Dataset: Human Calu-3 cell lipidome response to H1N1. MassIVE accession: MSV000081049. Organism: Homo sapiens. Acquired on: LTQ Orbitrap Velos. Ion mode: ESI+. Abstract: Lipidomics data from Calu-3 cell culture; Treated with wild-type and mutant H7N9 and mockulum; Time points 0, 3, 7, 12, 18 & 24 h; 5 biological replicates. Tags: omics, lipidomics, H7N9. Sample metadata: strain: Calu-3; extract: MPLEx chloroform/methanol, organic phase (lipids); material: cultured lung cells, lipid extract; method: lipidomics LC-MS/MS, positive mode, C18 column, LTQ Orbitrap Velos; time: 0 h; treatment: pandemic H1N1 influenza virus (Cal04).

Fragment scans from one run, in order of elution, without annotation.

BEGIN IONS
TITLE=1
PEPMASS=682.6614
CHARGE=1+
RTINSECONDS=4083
398.4091 421
426.2782 648
459.0811 521
520.7659 818
537.5945 413
538.7303 580
584.1846 439
639.7230 654
664.0859 592
667.7468 999
END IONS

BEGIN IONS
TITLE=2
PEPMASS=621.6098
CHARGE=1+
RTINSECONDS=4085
95.0843 418
97.0999 336
99.1156 185
109.0997 300
111.1154 157
113.1311 150
123.1153 206
239.2335 208
297.2751 179
621.6064 999
END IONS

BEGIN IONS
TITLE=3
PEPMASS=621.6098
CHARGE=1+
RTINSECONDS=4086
141.1865 288
183.1955 337
197.2331 478
211.1572 395
253.3183 394
297.2084 381
309.3700 451
365.4457 832
509.3672 701
565.2410 999
END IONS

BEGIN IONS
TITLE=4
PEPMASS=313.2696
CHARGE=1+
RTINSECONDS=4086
95.0843 118
97.0999 45
103.0740 19
109.0997 85
111.1154 13
123.1151 43
137.1305 20
239.2332 44
257.2437 129
313.2692 999
END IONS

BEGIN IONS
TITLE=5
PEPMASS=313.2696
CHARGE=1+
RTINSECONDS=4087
97.0770 110
109.1280 152
111.1512 106
123.0901 159
125.1325 84
151.1153 83
183.1064 92
239.2266 999
257.2727 952
295.2665 181
END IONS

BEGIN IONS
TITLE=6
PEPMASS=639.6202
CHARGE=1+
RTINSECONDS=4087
283.2569 104
313.2013 52
495.9657 71
583.3932 207
592.5338 55
619.2281 70
621.5781 240
622.5529 118
637.2795 57
639.6243 999
END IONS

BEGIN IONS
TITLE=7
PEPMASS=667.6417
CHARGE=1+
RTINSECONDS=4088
95.0842 251
97.0999 455
98.1033 153
111.1155 201
240.2365 150
311.2896 999
312.2935 845
313.2672 151
314.2725 261
667.6432 437
END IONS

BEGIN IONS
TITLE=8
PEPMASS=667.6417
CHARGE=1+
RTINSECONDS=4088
283.2540 72
311.3428 280
312.2892 63
313.3035 124
314.3715 147
327.3547 54
622.5549 44
625.6404 80
649.6829 999
650.6325 146
END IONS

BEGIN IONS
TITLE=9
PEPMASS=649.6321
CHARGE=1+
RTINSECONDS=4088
95.0844 363
96.0873 81
97.1000 999
98.1033 387
109.0999 226
110.1026 51
111.1155 417
112.1187 226
123.1157 96
125.1305 110
END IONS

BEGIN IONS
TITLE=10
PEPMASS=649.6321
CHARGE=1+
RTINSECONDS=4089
191.0808 134
262.2638 88
291.2867 88
347.4199 113
374.4527 448
392.4479 999
423.7867 106
577.5498 106
593.0311 313
606.9097 100
END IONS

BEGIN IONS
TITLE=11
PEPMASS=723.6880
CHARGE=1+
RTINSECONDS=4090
599.6483 715
625.7242 616
639.7158 344
679.9352 311
680.5791 329
696.8365 436
697.8048 402
705.5592 999
710.2526 564
714.1022 400
END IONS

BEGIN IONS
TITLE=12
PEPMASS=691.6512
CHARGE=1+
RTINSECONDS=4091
95.0843 572
97.1000 999
109.0998 422
111.1154 605
121.0996 306
184.0705 272
247.2385 282
265.2488 563
339.2842 523
691.6461 662
END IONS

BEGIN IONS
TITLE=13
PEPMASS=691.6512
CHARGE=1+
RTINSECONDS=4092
339.2724 277
373.2946 41
673.6759 999
674.7894 45
END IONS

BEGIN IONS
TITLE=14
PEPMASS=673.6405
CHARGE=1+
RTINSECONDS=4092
95.0843 293
97.1000 999
109.0998 235
111.1154 579
121.0996 99
123.1152 126
125.1308 158
135.1149 110
265.2487 88
673.6382 179
END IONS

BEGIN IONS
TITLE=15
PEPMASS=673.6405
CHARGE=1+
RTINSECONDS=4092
205.1687 39
219.2176 35
247.2973 54
289.3542 60
303.3654 42
323.3613 50
373.4170 579
391.4296 999
392.0710 35
655.7014 117
END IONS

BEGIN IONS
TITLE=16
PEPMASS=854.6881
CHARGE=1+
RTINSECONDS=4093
183.9791 999
184.9563 132
615.6465 35
770.6356 70
795.5717 39
796.7485 146
797.9308 55
837.0400 48
837.8917 141
838.7694 84
END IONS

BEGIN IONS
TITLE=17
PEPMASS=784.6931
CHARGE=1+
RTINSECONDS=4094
184.1022 397
502.4707 158
529.6262 95
530.7214 175
556.4901 96
724.6334 176
725.6265 999
741.4269 135
766.7524 395
767.5618 217
END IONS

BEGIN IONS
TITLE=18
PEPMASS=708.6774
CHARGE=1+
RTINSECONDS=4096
383.2158 413
521.4690 435
563.5635 505
582.6465 391
589.6991 399
610.9321 736
639.9968 499
653.0013 389
690.3870 999
691.1942 487
END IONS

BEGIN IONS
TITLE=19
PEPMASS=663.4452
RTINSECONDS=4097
551.3802 147
607.4072 999
END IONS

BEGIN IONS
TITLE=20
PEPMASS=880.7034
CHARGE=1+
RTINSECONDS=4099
183.9864 999
673.7314 46
739.7319 321
757.7648 56
820.6282 125
821.6763 832
824.5068 48
837.6022 440
862.9071 79
863.7234 51
END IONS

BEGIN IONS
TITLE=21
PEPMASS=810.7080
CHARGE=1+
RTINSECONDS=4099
120.9641 45
133.0845 37
146.9797 413
184.0706 999
207.9952 195
264.2643 84
603.5257 62
605.5333 131
627.5194 203
751.5466 98
END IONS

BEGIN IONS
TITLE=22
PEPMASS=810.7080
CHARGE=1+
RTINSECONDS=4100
184.0246 35
627.6098 137
630.8361 40
687.6770 36
725.5834 37
751.0728 76
751.6729 999
767.8348 140
792.5762 123
793.6779 224
END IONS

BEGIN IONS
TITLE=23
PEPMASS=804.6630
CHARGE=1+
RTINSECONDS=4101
184.0429 999
185.1280 313
186.1107 76
522.5672 77
533.5648 104
745.6703 92
746.7776 66
761.7538 65
786.8497 420
787.8240 129
END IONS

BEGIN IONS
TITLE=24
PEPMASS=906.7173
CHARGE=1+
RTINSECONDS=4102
183.9896 655
283.2126 130
429.0911 74
596.4967 86
723.8778 129
824.7413 82
846.6980 181
847.7004 999
888.7289 274
889.6958 128
END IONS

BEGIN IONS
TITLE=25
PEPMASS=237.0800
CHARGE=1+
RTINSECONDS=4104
116.9664 999
134.9767 100
195.0331 875
END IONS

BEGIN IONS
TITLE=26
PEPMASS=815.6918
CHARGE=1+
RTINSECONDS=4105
183.9982 999
393.3087 40
477.5030 81
585.6737 71
745.0667 34
755.6802 49
756.5135 70
780.0032 31
797.6520 369
798.5353 78
END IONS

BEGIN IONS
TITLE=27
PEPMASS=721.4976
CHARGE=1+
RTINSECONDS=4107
184.0963 999
439.8628 143
521.5608 130
538.9469 126
593.3544 160
594.4753 431
595.6404 238
672.2802 142
702.7991 273
703.5040 305
END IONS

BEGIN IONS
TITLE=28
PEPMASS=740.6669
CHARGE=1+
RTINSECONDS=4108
580.4677 411
616.6229 614
680.4933 506
681.5609 654
682.5839 710
710.2257 464
721.9308 907
722.7076 999
723.8337 934
731.4454 454
END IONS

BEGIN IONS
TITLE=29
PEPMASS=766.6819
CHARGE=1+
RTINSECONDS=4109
95.0844 305
109.0999 217
184.0706 143
211.2025 147
467.4028 848
493.4185 562
495.4337 573
521.4487 999
549.4801 611
577.5109 370
END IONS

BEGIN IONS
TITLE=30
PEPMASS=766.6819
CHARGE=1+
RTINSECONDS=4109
467.4842 959
493.5260 530
495.5015 688
509.5598 63
521.4977 999
523.5408 92
549.5401 780
577.5742 498
707.5750 48
749.6398 291
END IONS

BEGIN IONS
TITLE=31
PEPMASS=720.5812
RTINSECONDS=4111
184.0700 999
450.5515 200
579.4399 255
580.4884 395
588.3055 178
593.6486 802
594.4912 558
662.7734 340
702.0874 432
703.0825 456
END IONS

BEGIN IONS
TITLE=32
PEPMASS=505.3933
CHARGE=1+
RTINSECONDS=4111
95.0842 525
97.0999 335
108.0429 999
109.0996 512
111.1153 218
123.1150 307
135.1158 167
224.9727 125
425.1691 172
487.4942 119
END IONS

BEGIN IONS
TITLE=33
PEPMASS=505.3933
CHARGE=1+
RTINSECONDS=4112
241.1679 65
251.2652 78
427.2574 76
445.3700 170
447.3329 171
461.3044 71
469.2831 120
487.4046 999
488.3897 128
496.6732 208
END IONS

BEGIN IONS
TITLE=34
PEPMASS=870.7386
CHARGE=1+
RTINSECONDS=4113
183.9933 999
464.3688 142
490.5101 111
492.3440 142
551.6251 441
565.6779 113
811.5222 175
851.9447 129
852.8230 302
853.8617 302
END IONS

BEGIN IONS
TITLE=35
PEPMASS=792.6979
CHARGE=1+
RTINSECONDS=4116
493.5175 609
521.5583 408
535.4480 127
547.5408 156
575.5939 141
646.6622 169
668.6334 187
733.5868 999
774.9698 303
775.7189 123
END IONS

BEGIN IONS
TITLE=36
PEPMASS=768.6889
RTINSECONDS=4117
533.0364 36
627.7888 54
670.5437 40
708.8959 40
709.6681 999
710.8505 96
741.1150 41
750.6929 35
END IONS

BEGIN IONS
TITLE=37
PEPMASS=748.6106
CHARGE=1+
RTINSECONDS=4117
183.9810 999
184.9949 433
490.6644 451
491.4027 594
518.5297 485
519.6281 359
547.5909 389
575.6057 458
729.8223 617
730.7390 886
END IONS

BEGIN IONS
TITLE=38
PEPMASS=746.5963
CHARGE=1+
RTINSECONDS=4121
184.0433 283
461.4718 350
476.3068 280
489.4718 999
517.5661 363
545.5791 348
573.5687 471
601.5806 446
727.6278 289
728.5153 335
END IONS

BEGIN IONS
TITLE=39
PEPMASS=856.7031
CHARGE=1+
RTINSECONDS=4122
184.0247 999
185.0806 167
772.8773 42
797.6930 40
839.8719 122
840.9000 54
END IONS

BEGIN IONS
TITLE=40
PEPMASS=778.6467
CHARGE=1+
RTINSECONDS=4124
183.9375 999
185.0293 301
202.2599 402
494.4338 298
506.6060 311
654.6760 956
720.4889 784
734.7533 292
735.7073 345
760.5582 862
END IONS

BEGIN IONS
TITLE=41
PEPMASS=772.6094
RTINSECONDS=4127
184.0822 999
488.4798 309
489.7184 313
516.6763 465
518.4821 391
543.4768 325
572.5815 456
599.5114 383
600.6481 543
754.7693 304
END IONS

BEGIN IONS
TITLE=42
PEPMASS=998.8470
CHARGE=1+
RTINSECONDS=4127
146.9797 193
184.0702 999
313.2687 609
388.0225 188
389.0286 231
390.0271 585
579.0791 179
745.4976 848
746.5034 699
747.4982 261
END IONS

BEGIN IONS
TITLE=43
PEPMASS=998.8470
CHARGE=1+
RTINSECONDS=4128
313.3516 340
427.3898 176
537.6533 999
555.5466 493
563.6467 188
925.0586 74
938.9359 178
963.9617 114
980.1277 186
981.1233 502
END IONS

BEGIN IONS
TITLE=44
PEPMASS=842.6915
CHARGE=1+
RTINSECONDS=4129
183.9998 999
392.3928 268
420.3994 91
451.5372 164
523.5737 100
782.5620 167
783.6674 181
823.9674 97
824.8052 307
825.8029 215
END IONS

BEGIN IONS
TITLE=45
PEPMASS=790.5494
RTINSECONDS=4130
506.6970 202
534.6207 390
602.5577 227
605.3840 207
702.4738 300
716.5615 210
731.6322 999
754.6217 233
762.6381 194
771.8308 384
END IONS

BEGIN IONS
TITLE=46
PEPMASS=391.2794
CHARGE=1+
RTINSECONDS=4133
148.9933 968
167.0061 209
195.1832 30
261.1288 274
279.1476 999
331.0576 67
333.1293 34
373.3925 191
END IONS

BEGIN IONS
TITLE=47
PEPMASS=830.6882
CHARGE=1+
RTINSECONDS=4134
183.9687 999
185.0713 61
689.7767 67
812.7349 62
END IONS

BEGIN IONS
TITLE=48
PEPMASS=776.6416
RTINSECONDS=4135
184.0154 999
519.3215 53
716.4889 42
733.5315 43
758.6399 112
759.8601 85
END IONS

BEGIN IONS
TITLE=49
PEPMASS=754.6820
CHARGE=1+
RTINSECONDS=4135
95.0844 310
97.1000 102
109.0998 243
123.1152 176
211.2023 133
481.4184 645
495.4333 656
509.4490 999
523.4642 337
537.4796 278
END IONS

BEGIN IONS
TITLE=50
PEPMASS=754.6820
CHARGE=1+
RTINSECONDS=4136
473.6698 374
525.9872 508
572.5421 266
637.3941 305
671.4210 345
695.7474 999
711.6633 338
736.0405 462
736.9808 483
737.5977 365
END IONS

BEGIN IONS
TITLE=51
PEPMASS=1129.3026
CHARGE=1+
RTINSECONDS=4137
387.9637 292
429.0730 367
644.5939 374
878.1107 999
1069.7130 384
1074.5060 300
1093.9561 347
1102.0631 418
1112.2212 391
1113.3505 950
END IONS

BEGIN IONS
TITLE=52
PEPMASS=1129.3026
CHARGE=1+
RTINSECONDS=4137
356.0650 313
382.1330 467
797.7642 335
877.7031 354
1067.8774 386
1069.1389 341
1070.3206 329
1111.1874 999
1112.2323 717
1120.6621 401
END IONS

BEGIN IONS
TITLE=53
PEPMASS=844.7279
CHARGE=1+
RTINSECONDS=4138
95.0843 46
109.0997 40
121.0995 31
184.0706 999
185.0742 43
545.4481 54
547.4637 131
549.4788 33
573.4793 107
599.4941 50
END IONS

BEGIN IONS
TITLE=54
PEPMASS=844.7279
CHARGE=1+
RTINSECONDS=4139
184.0179 282
545.4902 213
547.5286 445
549.6183 145
573.5689 429
599.5666 204
785.5950 178
809.8159 136
827.8044 999
844.7156 263
END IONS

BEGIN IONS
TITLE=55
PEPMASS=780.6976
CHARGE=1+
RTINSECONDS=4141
481.5260 131
509.6060 167
535.5452 184
563.6163 195
597.5679 275
720.6653 126
721.6335 999
737.7491 244
762.4125 274
763.5070 312
END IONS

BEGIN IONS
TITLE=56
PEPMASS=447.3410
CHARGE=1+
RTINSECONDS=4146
141.1023 590
149.1031 38
289.1133 999
307.2429 213
387.2523 33
388.9569 44
429.3859 247
430.2625 60
END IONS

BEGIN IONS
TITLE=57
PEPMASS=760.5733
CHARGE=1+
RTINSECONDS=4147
183.9906 999
503.3195 33
619.6445 41
741.9884 39
742.7793 66
743.5826 41
END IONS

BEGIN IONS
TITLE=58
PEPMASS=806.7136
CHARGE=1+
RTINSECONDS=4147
95.0843 228
109.0997 198
184.0704 999
185.0743 206
186.0749 155
507.4321 372
521.4480 282
535.4640 420
561.4783 190
589.5085 126
END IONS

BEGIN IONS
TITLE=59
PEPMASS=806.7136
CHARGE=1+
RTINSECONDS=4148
507.5541 841
521.6661 485
535.5844 723
549.6482 511
561.5742 589
588.3756 298
603.6287 305
747.6145 393
788.6093 599
789.6796 999
END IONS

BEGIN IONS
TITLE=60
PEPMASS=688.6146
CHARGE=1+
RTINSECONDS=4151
147.1801 216
406.4248 362
422.3720 328
529.5191 245
597.7656 248
606.2972 238
629.3682 443
645.8085 457
669.8369 999
670.8488 600
END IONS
